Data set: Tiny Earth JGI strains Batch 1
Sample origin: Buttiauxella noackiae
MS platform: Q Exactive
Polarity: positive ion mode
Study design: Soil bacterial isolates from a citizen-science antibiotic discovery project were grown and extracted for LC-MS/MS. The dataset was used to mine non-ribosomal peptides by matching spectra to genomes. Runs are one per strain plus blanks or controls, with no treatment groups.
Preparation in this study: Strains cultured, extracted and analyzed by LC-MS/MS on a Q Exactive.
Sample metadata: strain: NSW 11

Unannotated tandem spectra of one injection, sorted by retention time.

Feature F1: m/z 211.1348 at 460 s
[70.0675,100] [72.0831,11] [86.0990,52] [98.0628,8] [98.9781,7] [114.0943,7] [116.0736,9] [120.0838,8] [138.1310,10] [155.1579,8] [167.0854,7] [181.1014,5] [183.1536,34] [185.1692,7] [197.1331,7]

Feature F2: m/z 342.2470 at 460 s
[56.0516,6] [70.0674,100] [71.0708,5] [72.0831,22] [73.0491,4] [84.0469,7] [84.0833,16] [86.0989,26] [98.9780,5] [104.0556,7] [110.0741,6] [116.0736,16] [120.0838,8] [129.1054,14] [136.0789,5] [147.0798,7] [147.1162,5] [167.0854,14] [169.1375,5] [183.1535,7] [185.0964,5] [197.1331,5] [211.1489,9] [217.1385,8] [229.1598,35] [244.1346,25] [244.1708,13] [245.1350,5] [286.1824,10]

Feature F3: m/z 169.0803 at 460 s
[69.0720,4] [70.0673,100] [71.0706,4] [72.0829,15] [86.0987,71] [98.0625,8] [98.9778,55] [114.0940,5] [116.0733,10] [116.9886,14] [120.0835,8] [132.9611,7] [138.1306,6] [149.0265,19] [155.1575,5] [167.0850,5]

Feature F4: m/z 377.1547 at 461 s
[56.0515,6] [70.0673,100] [71.0707,4] [72.0830,18] [84.0468,6] [84.0831,16] [86.0988,23] [98.9779,4] [104.0555,7] [110.0740,8] [116.0734,15] [120.0836,8] [129.1052,14] [136.0787,5] [147.0796,6] [147.1160,5] [167.0852,15] [169.1372,6] [183.1532,8] [185.0961,5] [197.1328,5] [211.1487,10] [217.1382,8] [229.1595,37] [230.1631,4] [244.1343,28] [244.1704,13] [245.1183,4] [245.1351,4] [286.1819,12]

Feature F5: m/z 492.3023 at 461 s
[70.0674,100] [71.0708,4] [72.0831,11] [84.0833,11] [86.0989,17] [104.0556,6] [110.0741,11] [116.0735,10] [120.0837,6] [129.1053,11] [136.0789,8] [147.0798,7] [169.1375,7] [183.1535,13] [197.1330,6] [203.1073,5] [211.1489,12] [217.1385,5] [226.1237,5] [229.1598,40] [230.1635,5] [244.1346,36] [244.1707,9] [245.1186,6] [245.1366,4] [286.1824,15] [428.2232,5] [440.2598,4]

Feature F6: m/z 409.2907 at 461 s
[56.0515,6] [70.0674,100] [71.0707,4] [72.0831,13] [73.0491,4] [84.0469,6] [84.0833,15] [86.0989,18] [91.0599,4] [104.0556,7] [110.0741,8] [116.0735,14] [120.0838,8] [129.1053,13] [136.0788,6] [147.0798,5] [147.1161,4] [167.0854,11] [169.1374,6] [183.1535,9] [185.0963,5] [197.1330,5] [203.1073,4] [211.1489,10] [217.1384,7] [229.1598,32] [244.1346,27] [244.1708,11] [245.1186,4] [286.1823,10]

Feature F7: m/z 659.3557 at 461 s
[70.0675,100] [71.0708,4] [72.0831,8] [84.0833,8] [86.0990,15] [110.0742,7] [115.0895,5] [120.0838,6] [129.1054,10] [136.0789,7] [147.0799,11] [169.1376,12] [183.1536,11] [185.1692,4] [197.1331,10] [203.1074,10] [211.1490,9] [213.1647,5] [217.1386,8] [226.1238,15] [226.1602,4] [227.1080,5] [229.1599,7] [244.1348,59] [244.1708,12] [245.1187,7] [245.1366,7] [310.2194,5] [341.1896,4] [428.2234,11] [440.2604,6] [472.2507,7]

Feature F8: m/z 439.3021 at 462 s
[70.0674,100] [71.0707,4] [72.0830,16] [84.0468,5] [84.0832,14] [86.0988,23] [104.0555,6] [110.0740,10] [116.0734,18] [120.0837,7] [129.1052,13] [136.0787,9] [147.0797,8] [169.1373,8] [183.1533,11] [197.1329,7] [203.1071,5] [211.1487,13] [215.1437,4] [217.1384,5] [226.1235,4] [229.1596,46] [230.1633,5] [244.1344,41] [244.1704,8] [245.1185,6] [245.1363,5] [286.1820,15] [428.2224,5]

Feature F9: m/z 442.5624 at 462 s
[70.0674,100] [71.0707,4] [72.0830,14] [84.0468,4] [84.0832,14] [86.0989,20] [104.0555,6] [110.0741,10] [116.0735,13] [120.0837,6] [129.1053,12] [136.0788,8] [147.0797,7] [169.1374,8] [183.1534,12] [197.1329,6] [203.1072,5] [211.1488,11] [217.1384,5] [226.1236,4] [229.1597,35] [244.1345,33] [244.1706,8] [245.1185,4] [286.1822,9]

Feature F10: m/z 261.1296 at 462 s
[56.0515,4] [70.0674,100] [71.0707,5] [72.0830,26] [84.0468,6] [84.0832,12] [86.0989,34] [104.0555,7] [110.0740,5] [116.0734,20] [120.0837,20] [129.1053,11] [130.0893,5] [136.0787,5] [147.0797,8] [147.1160,5] [167.0853,21] [169.1373,5] [183.1534,4] [185.0963,7] [185.1690,11] [197.1328,5] [211.1488,12] [213.1644,4] [215.0896,4] [217.1383,11] [229.1596,37] [230.1633,4] [233.1004,5] [244.1344,30] [244.1705,21] [245.1341,16]

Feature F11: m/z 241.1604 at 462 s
[70.0672,94] [71.0705,5] [72.0828,8] [86.0987,34] [98.0624,7] [114.0939,8] [116.0732,6] [120.0834,7] [138.1305,9] [155.1574,6] [167.0849,6] [183.1529,18] [211.1482,100] [212.1518,14] [229.1590,11]

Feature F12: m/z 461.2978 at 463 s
[70.0674,100] [71.0707,4] [72.0830,12] [84.0468,4] [84.0832,11] [86.0989,18] [104.0556,7] [110.0741,10] [116.0735,11] [120.0837,6] [129.1053,10] [136.0788,7] [147.0798,6] [169.1374,6] [183.1534,8] [197.1329,4] [211.1488,7] [229.1597,24] [244.1345,24] [244.1706,5]
